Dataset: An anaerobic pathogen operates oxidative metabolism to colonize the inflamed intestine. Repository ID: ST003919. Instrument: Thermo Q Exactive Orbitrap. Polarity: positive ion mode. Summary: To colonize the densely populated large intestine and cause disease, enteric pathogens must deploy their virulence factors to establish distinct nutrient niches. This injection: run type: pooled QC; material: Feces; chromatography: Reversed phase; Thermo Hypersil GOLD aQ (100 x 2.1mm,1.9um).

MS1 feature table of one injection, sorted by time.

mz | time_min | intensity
118.086 | 14.11 | 2.7e6
482.293 | 14.11 | 1.3e6
522.286 | 14.12 | 8.6e5
74.096 | 14.12 | 8.0e5
326.232 | 14.14 | 9.9e5
118.086 | 14.14 | 2.6e6
74.096 | 14.19 | 8.1e5
394.226 | 14.20 | 1.3e6
389.269 | 14.21 | 2.1e6
353.247 | 14.21 | 1.4e6
517.331 | 14.21 | 2.3e6
452.337 | 14.21 | 9.0e5
371.258 | 14.22 | 8.5e5
118.086 | 14.22 | 2.7e6
392.287 | 14.26 | 7.7e6
374.277 | 14.26 | 3.8e6
429.261 | 14.26 | 2.5e6
837.548 | 14.26 | 2.5e6
355.263 | 14.26 | 2.4e6
83.061 | 14.26 | 2.1e6
285.664 | 14.26 | 9.8e5
817.582 | 14.27 | 5.5e6
839.564 | 14.27 | 7.3e6
87.081 | 14.27 | 8.0e5
305.175 | 14.28 | 1.6e6
393.291 | 14.28 | 9.3e5
472.303 | 14.28 | 8.8e5
379.295 | 14.28 | 5.9e6
118.086 | 14.28 | 3.0e6
90.526 | 14.28 | 8.2e5
74.096 | 14.30 | 8.2e5
383.327 | 14.31 | 1.3e6
118.086 | 14.32 | 2.5e6
361.285 | 14.34 | 1.0e6
118.086 | 14.36 | 2.5e6
84.081 | 14.40 | 8.4e6
553.294 | 14.40 | 1.4e6
74.096 | 14.42 | 8.1e5
504.368 | 14.43 | 9.6e5
90.526 | 14.44 | 8.3e5
118.086 | 14.44 | 2.6e6
500.304 | 14.45 | 2.7e6
517.331 | 14.45 | 1.5e6
118.086 | 14.47 | 2.5e6
426.321 | 14.47 | 1.6e6
518.384 | 14.48 | 8.7e5
74.096 | 14.48 | 8.6e5
461.301 | 14.48 | 8.0e5
80.050 | 14.48 | 8.0e5
490.353 | 14.48 | 1.8e6
473.326 | 14.48 | 1.0e6
407.279 | 14.49 | 9.4e5
83.061 | 14.50 | 2.2e6
90.526 | 14.51 | 7.8e5
158.154 | 14.51 | 3.8e6
74.096 | 14.53 | 8.0e5
158.154 | 14.53 | 4.8e6
118.086 | 14.53 | 2.4e6
90.526 | 14.57 | 8.6e5
423.274 | 14.58 | 1.5e6
273.253 | 14.59 | 3.4e6
90.526 | 14.59 | 8.0e5
87.081 | 14.59 | 7.9e5
250.178 | 14.60 | 2.9e6
74.096 | 14.60 | 8.5e5
118.086 | 14.60 | 2.3e6
83.061 | 14.61 | 2.2e6
90.526 | 14.62 | 9.2e5
87.081 | 14.62 | 8.0e5
279.093 | 14.62 | 6.3e6
118.086 | 14.63 | 2.3e6
74.096 | 14.64 | 8.5e5
959.520 | 14.67 | 1.6e6
74.096 | 14.69 | 8.2e5
118.086 | 14.72 | 2.4e6
424.306 | 14.72 | 1.3e6
389.268 | 14.72 | 1.2e6
90.526 | 14.72 | 8.6e5
74.096 | 14.75 | 8.7e5
87.081 | 14.77 | 7.9e5
272.185 | 14.80 | 1.6e6
255.159 | 14.80 | 1.4e6
300.217 | 14.80 | 1.1e6
118.086 | 14.80 | 2.6e6
118.086 | 14.82 | 2.9e6
426.321 | 14.82 | 7.5e6
373.274 | 14.82 | 2.4e6
965.508 | 14.82 | 1.6e6
80.050 | 14.83 | 8.8e5
74.096 | 14.83 | 8.2e5
118.086 | 14.83 | 2.9e6
424.306 | 14.86 | 4.2e6
74.096 | 14.86 | 8.3e5
235.169 | 14.87 | 8.4e5
407.279 | 14.90 | 1.4e6
83.061 | 14.93 | 2.6e6
80.050 | 14.93 | 1.0e6
391.284 | 14.94 | 2.8e6
468.332 | 14.94 | 1.1e6
74.096 | 14.94 | 8.4e5
